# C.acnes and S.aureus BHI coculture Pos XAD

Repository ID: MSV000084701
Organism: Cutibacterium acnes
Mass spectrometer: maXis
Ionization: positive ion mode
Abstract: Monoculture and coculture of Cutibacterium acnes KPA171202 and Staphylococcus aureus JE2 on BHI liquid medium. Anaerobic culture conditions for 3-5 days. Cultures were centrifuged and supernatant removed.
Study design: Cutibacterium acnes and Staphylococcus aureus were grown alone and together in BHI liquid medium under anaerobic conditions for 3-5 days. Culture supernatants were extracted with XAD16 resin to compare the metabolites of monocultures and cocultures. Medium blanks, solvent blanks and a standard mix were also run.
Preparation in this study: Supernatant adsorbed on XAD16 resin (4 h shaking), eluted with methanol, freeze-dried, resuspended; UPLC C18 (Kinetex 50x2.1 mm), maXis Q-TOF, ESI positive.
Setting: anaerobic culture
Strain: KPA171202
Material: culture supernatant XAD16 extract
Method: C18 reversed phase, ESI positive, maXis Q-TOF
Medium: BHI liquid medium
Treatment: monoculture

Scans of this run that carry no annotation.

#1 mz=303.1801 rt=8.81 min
110.073:3 119.004:5 119.059:3 121.015:9 123.012:3 127.077:3 136.070:3 137.007:13 138.015:5 140.128:3 153.010:4 154.083:3 155.018:25 156.013:4 163.061:3 166.082:3 171.014:100 172.011:9 172.988:4 173.015:7 176.101:3 187.091:3 189.019:4 189.037:4 192.018:11 203.091:4 221.099:11 237.094:16 237.132:3 259.113:4 277.144:4 285.164:4 286.188:4 303.181:5

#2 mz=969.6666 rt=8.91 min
116.070:5 183.142:6 211.141:9 229.098:7 229.152:8 244.124:10 245.112:6 252.129:5 263.137:5 313.249:5 365.180:7 376.176:6 408.146:5 440.254:6 501.261:6 550.369:5 559.264:5 571.265:5 590.326:5 639.296:5 720.381:5 779.301:5 792.393:5 923.484:7 945.811:5 967.466:7 969.675:100

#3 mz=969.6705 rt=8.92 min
147.999:4 173.090:3 211.151:6 244.130:4 252.122:3 291.228:3 297.247:4 339.234:4 346.147:3 350.262:3 376.163:4 378.116:4 381.283:4 421.171:3 431.190:5 440.257:4 454.200:3 456.122:4 461.301:3 463.220:6 500.152:4 509.216:4 510.220:4 511.198:5 513.261:5 572.216:5 642.334:4 668.269:4 674.323:3 697.336:4 710.288:3 858.342:4 923.457:4 924.475:5 967.369:3 969.669:100

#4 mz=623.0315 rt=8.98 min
247.932:4 269.940:5 289.944:8 290.924:4 291.938:4 331.952:13 333.947:5 349.963:5 351.957:10 353.958:5 371.971:4 393.968:16 395.965:5 411.982:4 413.976:12 415.971:14 455.988:28 457.986:7 475.992:26 477.989:43 478.986:6 540.006:100 541.008:10 558.016:40 623.032:100

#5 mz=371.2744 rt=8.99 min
97.102:7 107.049:9 116.023:6 120.089:6 140.071:7 140.910:6 144.046:13 148.060:6 153.002:6 156.086:6 163.077:6 165.070:28 166.077:54 167.079:10 170.061:6 179.080:8 181.105:13 182.106:10 189.029:10 196.088:11 199.110:10 222.058:6 229.059:14 230.144:6 234.086:6 238.060:6 243.053:10 256.125:11 257.055:8 258.060:8 261.064:35 262.064:11 279.077:10 369.125:83 369.248:8 371.275:100

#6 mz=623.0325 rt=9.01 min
269.935:4 287.947:5 291.936:4 311.944:5 329.954:5 331.954:13 333.944:5 351.961:10 353.956:8 373.969:6 393.970:20 395.963:4 413.975:19 414.965:4 415.973:16 455.986:19 457.985:6 475.994:22 477.990:33 478.981:5 540.006:91 541.008:15 558.015:36 559.030:4 623.032:100

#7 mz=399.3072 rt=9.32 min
119.049:4 119.084:4 130.048:4 135.116:4 137.133:3 170.081:6 179.063:4 223.186:4 239.171:3 257.096:4 291.167:12 297.073:4 297.102:4 320.093:3 325.952:4 336.221:14 339.138:5 341.266:4 397.301:5 399.306:100

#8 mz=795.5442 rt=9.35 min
144.042:2 163.004:2 175.106:2 185.149:2 209.076:2 211.138:3 229.159:5 230.118:4 245.076:2 337.188:2 347.103:2 349.178:2 367.126:2 389.135:3 394.188:2 420.178:2 450.174:2 452.181:2 454.155:2 466.176:2 486.208:2 520.287:2 587.214:2 624.287:2 689.365:2 703.287:2 792.313:2 793.416:3 793.533:2 795.546:100

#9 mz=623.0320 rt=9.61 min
125.991:4 204.973:4 287.949:4 289.941:7 290.926:4 291.938:4 331.953:12 333.949:4 349.967:4 351.960:8 353.952:4 373.962:4 393.971:18 395.964:4 413.976:16 415.974:15 416.959:3 455.988:17 457.982:4 475.993:19 477.989:31 478.981:5 540.006:100 541.008:15 558.015:33 619.440:13 620.442:14 621.436:6 623.031:96

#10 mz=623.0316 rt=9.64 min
245.941:4 269.940:4 287.947:6 289.943:6 331.951:12 333.946:4 351.960:6 353.953:4 373.963:4 391.973:4 393.971:23 395.966:5 413.974:12 415.971:13 455.987:15 457.983:5 475.991:18 477.989:36 478.988:4 540.006:82 541.009:12 558.016:31 619.434:8 620.440:11 621.453:4 623.030:100

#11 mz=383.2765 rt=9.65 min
112.074:10 115.057:5 115.080:6 123.077:5 126.051:6 131.055:6 170.085:6 178.092:10 180.097:7 199.054:9 208.093:7 219.113:6 225.090:6 225.158:7 227.099:6 229.095:6 234.108:28 236.117:8 263.099:12 263.143:6 263.175:6 267.133:8 279.165:8 281.105:10 291.173:37 292.171:5 293.183:8 306.203:7 318.214:6 319.160:7 336.225:31 337.240:9 338.241:7 338.348:7 381.284:47 383.277:100

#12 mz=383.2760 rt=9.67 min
112.072:9 126.094:9 153.067:8 164.068:7 176.063:12 178.085:14 178.123:10 180.102:27 185.166:6 189.105:6 189.121:8 206.081:10 206.122:9 221.208:7 222.060:7 225.159:16 226.109:8 226.168:6 231.119:7 234.111:23 235.136:8 236.132:13 263.103:33 263.135:8 279.171:8 291.169:61 292.182:16 293.192:9 319.161:8 322.213:7 327.187:6 336.226:61 381.133:7 381.192:14 381.288:54 383.275:100

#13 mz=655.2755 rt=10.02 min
97.066:3 116.073:3 190.094:2 195.108:3 197.167:3 229.066:3 244.133:10 245.119:2 249.088:2 279.135:3 282.270:2 289.125:2 291.052:2 293.106:2 305.122:2 305.151:2 317.128:2 325.267:3 330.217:2 356.155:2 376.317:2 389.208:2 464.196:3 524.238:2 538.285:3 596.264:3 597.277:2 653.350:3 655.273:100

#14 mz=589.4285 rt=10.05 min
130.064:3 170.063:3 176.063:4 184.074:3 185.126:3 194.065:3 199.083:2 211.147:4 213.068:3 229.112:4 271.075:3 281.077:3 343.196:3 360.155:3 378.141:2 430.136:4 433.114:2 474.235:2 525.245:3 545.278:3 587.391:3 587.546:100 589.430:85

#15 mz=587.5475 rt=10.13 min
181.070:3 183.154:3 184.073:4 229.153:4 263.147:4 295.080:3 310.307:3 315.132:3 329.153:3 373.159:3 468.227:3 523.270:3 531.500:3 584.222:3 585.248:3 585.513:3 587.547:100

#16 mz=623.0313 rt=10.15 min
267.944:5 269.936:5 287.954:4 289.941:5 292.926:5 309.952:4 311.949:4 329.958:5 331.956:15 351.962:7 393.970:20 411.975:5 413.975:14 414.967:5 415.975:11 416.956:6 455.989:18 457.979:7 475.994:23 477.990:38 478.990:4 540.006:99 541.010:10 558.018:30 559.021:4 623.032:100

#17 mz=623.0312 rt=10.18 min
125.992:4 269.939:4 287.946:7 289.942:4 331.953:11 333.946:5 351.954:6 353.954:5 373.960:4 393.970:19 395.963:4 413.973:12 415.972:17 455.986:20 457.981:9 475.992:21 477.987:46 478.991:5 540.005:96 541.009:12 558.016:27 623.032:100

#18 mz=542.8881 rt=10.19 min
95.086:24 100.021:19 115.077:20 120.083:23 133.087:17 157.124:34 188.074:20 215.163:27 245.090:17 251.101:17 256.261:56 257.267:28 259.099:20 282.105:17 299.108:19 309.117:20 311.300:34 312.289:17 371.240:18 378.335:21 403.278:18 411.276:23 429.283:17 455.241:19 469.316:19 499.231:18 499.261:34 540.244:25 540.535:100 541.162:18 541.264:44 541.293:59 541.384:18

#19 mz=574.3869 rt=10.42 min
101.055:7 103.045:8 115.078:12 132.988:6 157.125:21 213.173:6 225.099:7 229.120:6 229.152:8 231.041:6 273.168:6 295.188:9 296.134:6 299.104:6 312.149:9 341.095:15 354.071:6 371.251:8 401.232:7 412.192:8 430.278:8 460.085:6 461.287:6 488.328:6 505.251:6 571.223:6 572.232:8 572.305:12 574.387:100

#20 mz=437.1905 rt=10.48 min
114.055:6 120.082:11 166.088:11 177.070:6 199.093:34 215.024:6 221.114:7 229.157:8 233.075:13 235.107:6 245.091:9 246.084:6 249.065:7 267.133:8 267.164:6 275.084:6 285.188:6 294.020:6 294.092:9 303.124:6 311.090:8 312.084:6 376.145:7 381.062:8 389.178:10 392.156:6 435.255:6 435.297:11 437.191:100

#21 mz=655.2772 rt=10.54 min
115.077:4 118.087:6 118.964:4 135.004:5 136.074:4 157.086:6 173.092:4 195.117:6 209.048:4 244.131:14 244.947:4 245.102:5 251.134:7 257.138:4 259.108:4 281.297:5 282.286:13 283.209:4 283.285:6 287.119:5 320.124:5 401.197:4 403.157:4 440.218:5 451.274:5 462.162:5 499.269:4 507.207:5 540.144:4 543.219:5 596.258:5 611.251:6 652.394:6 653.295:7 653.404:6 655.275:100

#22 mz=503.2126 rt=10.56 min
107.050:5 123.112:6 133.078:8 157.085:8 171.112:7 183.093:17 184.075:37 188.061:15 191.104:5 194.088:6 199.104:7 203.049:6 209.122:10 215.172:6 229.097:100 230.101:17 237.061:6 239.062:5 248.980:7 252.042:8 301.116:6 326.136:7 327.032:6 363.139:6 437.188:7 501.308:6 501.359:7

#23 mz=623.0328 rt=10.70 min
228.971:4 271.928:4 287.955:5 289.942:8 309.953:3 329.958:5 331.951:7 351.959:6 353.956:4 373.967:7 391.970:3 393.970:22 394.966:4 395.967:5 411.977:5 413.975:12 415.972:10 455.987:23 457.980:6 475.996:22 476.993:4 477.991:30 478.984:4 519.992:4 540.005:78 541.021:6 558.014:30 623.033:100

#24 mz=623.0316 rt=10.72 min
170.971:3 185.949:4 204.973:4 246.916:3 247.933:3 248.978:5 269.933:3 289.944:9 292.917:3 309.950:4 329.956:5 331.950:10 333.956:3 349.976:3 351.961:8 353.957:7 354.951:3 372.940:3 373.961:5 393.968:28 395.966:4 413.974:9 415.970:16 416.962:3 455.988:16 456.993:3 457.983:10 475.995:25 477.989:34 478.982:5 540.004:100 541.018:14 558.017:21 559.020:6 560.518:3 623.032:86

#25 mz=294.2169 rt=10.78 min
125.068:18 135.083:5 137.035:8 137.070:13 138.072:7 150.071:5 154.089:5 164.101:4 165.100:5 167.101:5 168.996:5 171.059:5 180.060:4 193.131:9 197.071:4 201.094:7 219.151:7 221.164:16 237.119:6 238.132:6 247.144:21 248.141:6 249.157:100 249.197:6 250.163:19 294.216:29

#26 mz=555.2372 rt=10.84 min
138.093:31 160.035:100 161.021:39 202.052:32 214.133:35 215.138:28 225.998:30 229.156:58 231.039:29 247.110:30 249.070:41 255.095:28 289.116:40 299.064:43 331.171:32 346.204:31 438.189:29 440.147:51 467.172:29 510.249:35 511.243:82 515.017:32 515.789:28 553.225:34 555.242:45

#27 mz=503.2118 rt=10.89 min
120.004:6 131.004:8 140.079:6 148.066:6 155.078:6 156.078:11 167.126:8 171.109:6 174.097:6 183.089:38 184.076:41 185.073:9 185.105:9 188.064:8 199.106:13 209.099:6 229.096:100 230.096:7 233.033:6 242.038:6 245.094:6 257.089:14 261.066:7 307.193:6 342.188:7 397.275:6 417.227:6 437.202:7 501.271:13 501.356:9

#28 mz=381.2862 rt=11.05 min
112.078:16 126.091:12 156.023:7 166.081:9 178.092:7 180.106:14 181.107:7 185.119:5 187.037:6 206.118:7 220.131:6 222.071:6 225.154:18 226.163:5 233.130:6 234.114:30 235.136:8 236.128:13 237.104:5 263.138:14 265.148:9 266.158:5 273.062:5 279.169:25 281.058:8 281.168:7 291.170:64 292.181:12 295.196:5 308.201:7 322.212:8 336.227:59 337.233:26 343.235:7 379.291:7 381.285:100

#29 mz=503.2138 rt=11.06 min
117.073:6 124.051:7 130.058:9 146.061:10 156.086:6 169.052:7 170.980:6 176.064:6 183.090:31 184.074:68 185.070:16 186.011:6 186.042:11 188.069:10 193.007:6 199.095:9 212.975:6 229.096:100 230.099:16 231.104:6 241.137:7 250.105:6 251.032:8 265.138:7 283.123:6 283.165:6 355.044:6 399.139:6 415.139:6 437.189:8 501.353:10

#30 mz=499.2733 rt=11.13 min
104.988:3 129.059:3 162.044:3 183.097:3 184.079:5 195.111:11 229.097:3 243.069:5 275.037:4 280.071:3 287.070:4 325.085:3 361.222:3 409.242:4 410.216:3 439.160:3 458.199:3 497.276:4 499.275:100
